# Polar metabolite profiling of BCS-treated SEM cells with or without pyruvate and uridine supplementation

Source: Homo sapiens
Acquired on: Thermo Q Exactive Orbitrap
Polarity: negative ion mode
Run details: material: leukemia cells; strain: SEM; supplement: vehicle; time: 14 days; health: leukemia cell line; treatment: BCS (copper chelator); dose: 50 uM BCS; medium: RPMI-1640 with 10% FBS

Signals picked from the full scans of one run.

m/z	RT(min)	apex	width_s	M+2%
274.481	7.25	1.1e5	7	-
127.076	7.25	1.0e5	56	-
502.980	7.25	1.0e5	8	-
197.045	7.25	1.0e5	9	-
143.035	7.25	9.7e4	21	-
237.486	7.25	5.7e4	6	-
275.979	7.27	1.3e5	7	-
600.982	7.27	6.5e4	5	-
335.059	7.27	6.2e4	41	-
152.996	7.27	1.3e6	9	-
115.004	7.27	4.0e5	9	-
151.026	7.27	2.7e5	9	-
425.003	7.27	1.2e5	9	-
121.082	7.27	9.6e4	9	-
149.045	7.27	8.4e4	12	-
168.008	7.27	8.0e4	9	-
298.003	7.27	6.7e4	7	-
86.033	7.27	6.3e4	9	-
243.023	7.27	6.2e4	5	-
421.002	7.29	9.6e4	5	-
405.028	7.30	5.4e5	7	-
367.006	7.30	3.3e5	18	-
169.016	7.30	3.0e5	60	-
217.016	7.30	1.4e5	12	-
343.029	7.30	1.2e5	9	-
387.821	7.30	8.8e4	15	-
135.945	7.30	8.4e4	59	-
319.987	7.30	7.3e4	8	-
281.028	7.30	6.7e4	10	-
691.184	7.30	6.4e4	4	-
619.039	7.30	6.2e4	6	-
355.001	7.30	5.6e4	10	-
124.022	7.32	4.2e5	60	-
87.045	7.32	3.7e5	141	-
245.039	7.32	3.6e5	9	-
423.039	7.32	9.6e4	29	-
525.045	7.32	9.0e4	11	-
293.996	7.32	8.6e4	14	-
507.035	7.32	7.0e4	8	-
103.040	7.32	6.9e4	47	-
213.001	7.32	6.3e4	15	-
402.107	7.34	6.4e4	7	-
115.076	7.35	6.9e5	132	-
151.040	7.35	2.1e5	56	-
239.059	7.35	1.8e5	65	-
183.987	7.35	1.1e5	22	-
381.990	7.35	1.0e5	24	-
131.071	7.35	8.2e4	39	-
152.035	7.35	7.2e4	51	-
305.051	7.35	7.2e4	18	-
265.056	7.37	2.1e5	10	-
372.971	7.37	1.8e5	52	-
157.123	7.37	1.1e6	147	-
146.025	7.37	8.5e4	56	-
244.024	7.37	6.6e4	10	-
138.002	7.40	9.3e5	28	-
120.070	7.40	9.1e5	12	-
166.054	7.40	4.0e5	48	-
122.025	7.40	1.9e5	65	-
303.035	7.40	1.5e5	21	-
164.989	7.40	1.5e5	32	-
182.995	7.40	1.5e5	27	-
215.020	7.40	1.4e5	7	-
356.998	7.40	1.1e5	33	-
249.170	7.40	6.3e4	15	-
586.992	7.42	1.6e5	3	-
260.992	7.42	1.3e5	3	-
229.986	7.42	7.4e4	3	-
276.987	7.42	7.3e4	4	-
143.108	7.42	8.5e5	91	-
461.074	7.42	7.2e5	18	-
460.077	7.42	2.1e5	16	-
141.019	7.42	1.5e5	41	-
182.999	7.42	1.3e5	28	-
351.074	7.42	9.4e4	12	-
480.088	7.42	7.1e4	15	-
287.058	7.42	5.4e4	12	-
379.978	7.44	1.3e5	29	-
531.116	7.44	8.4e4	12	-
171.030	7.45	7.2e5	23	-
151.061	7.45	4.1e5	15	-
101.061	7.45	2.8e5	135	-
120.999	7.45	1.0e5	29	-
235.170	7.45	8.8e4	44	-
158.003	7.45	6.7e4	7	-
183.012	7.45	5.7e4	38	-
113.061	7.45	5.6e4	47	-
87.009	7.47	9.6e5	15	-
218.030	7.47	3.4e5	98	-
127.999	7.47	2.4e5	62	-
355.052	7.47	1.6e5	13	-
98.025	7.47	1.2e5	63	-
469.083	7.47	9.7e4	16	-
129.030	7.47	8.4e4	56	-
100.988	7.47	6.2e4	15	-
75.009	7.50	9.8e5	62	-
112.988	7.50	5.1e5	9	-
170.008	7.50	1.8e5	65	-
487.093	7.50	1.2e5	21	-
453.088	7.50	9.7e4	17	-
219.032	7.50	9.6e4	9	-
375.074	7.50	8.9e4	11	-
153.019	7.50	8.8e4	24	-
304.036	7.50	6.0e4	12	-
100.004	7.50	5.8e4	13	-
478.088	7.50	5.6e4	15	-
187.097	7.52	2.7e5	25	-
305.032	7.52	2.3e5	13	-
476.085	7.52	1.7e5	15	-
259.046	7.52	1.4e5	38	-
185.118	7.52	7.9e4	57	-
276.987	7.52	7.1e4	4	-
166.040	7.52	6.8e4	44	-
116.080	7.52	6.3e4	50	-
118.030	7.52	6.2e4	18	-
172.033	7.52	6.2e4	19	-
80.965	7.55	6.8e5	51	-
123.015	7.55	6.7e5	41	-
93.034	7.55	1.9e5	57	-
149.045	7.55	1.2e5	23	-
159.066	7.55	8.6e4	56	-
323.043	7.55	7.0e4	14	-
161.045	7.55	7.0e4	53	-
236.005	7.55	6.0e4	14	-
206.030	7.57	1.1e6	30	-
347.026	7.57	2.9e5	34	-
76.970	7.57	2.8e5	57	-
479.084	7.57	2.4e5	17	-
162.041	7.57	2.1e5	38	-
254.015	7.57	1.5e5	31	-
197.977	7.57	1.2e5	22	-
169.087	7.57	9.1e4	48	-
398.058	7.57	6.2e4	33	-
313.004	7.57	6.0e4	42	-
198.060	7.57	5.6e4	33	-
478.099	7.57	5.5e4	12	-
189.091	7.60	1.7e5	12	-
168.009	7.60	1.6e5	36	-
197.996	7.60	1.2e5	51	-
169.000	7.60	1.1e5	38	-
291.008	7.60	8.4e4	28	-
423.070	7.60	7.1e4	27	-
130.998	7.60	6.3e4	32	-
527.043	7.60	6.1e4	18	-
191.028	7.60	5.9e4	6	-
129.024	7.60	5.4e4	11	-
112.988	7.62	5.3e5	8	-
406.043	7.62	3.8e5	32	-
170.993	7.62	1.2e5	14	-
212.076	7.62	6.0e4	15	-
220.179	7.65	3.1e5	56	-
74.991	7.65	1.7e5	50	-
92.022	7.65	1.1e5	42	-
168.984	7.65	7.4e4	44	-
298.047	7.65	7.3e4	51	-
197.994	7.67	1.1e5	47	-
425.057	7.67	1.0e5	15	-
784.154	7.70	2.0e5	9	-
405.048	7.70	1.4e5	24	-
424.054	7.70	1.3e5	30	-
205.160	7.70	1.0e5	54	-
93.001	7.70	7.5e4	32	-
81.046	7.70	6.9e4	38	-
330.047	7.72	7.7e4	22	-
297.047	7.72	3.4e5	51	-
204.088	7.72	1.6e5	17	-
135.045	7.72	7.3e4	54	-
127.040	7.72	7.0e4	29	-
261.149	7.72	7.0e4	48	-
183.103	7.72	5.5e4	33	-
229.986	7.75	5.1e5	3	-
350.975	7.75	2.9e5	3	-
223.028	7.75	2.0e5	49	-
185.112	7.75	1.3e5	54	-
185.082	7.75	1.0e5	63	-
199.134	7.75	6.4e4	8	-
229.959	7.75	6.3e4	14	-
189.052	7.75	5.8e4	18	-
274.000	7.77	1.9e5	4	-
193.072	7.77	1.3e5	14	-
249.149	7.77	9.3e4	54	-
197.978	7.80	1.3e5	38	-
228.012	7.80	9.7e4	3	-
118.014	7.80	7.5e4	45	-
152.980	7.80	6.8e4	42	-
134.046	7.80	6.5e4	41	-
363.996	7.80	6.5e4	7	-
163.113	7.80	5.9e4	36	-
302.051	7.80	5.9e4	7	-
382.063	7.82	2.3e5	24	-
364.052	7.82	1.8e5	23	-
404.044	7.82	1.1e5	21	-
390.981	7.82	1.1e5	35	-
386.034	7.82	6.8e4	15	-
342.045	7.82	5.8e4	26	-
138.986	7.85	7.8e5	12	-
112.988	7.85	6.1e5	9	-
275.013	7.85	6.1e5	3	-
362.993	7.85	4.7e5	3	-
229.986	7.85	4.4e5	3	-
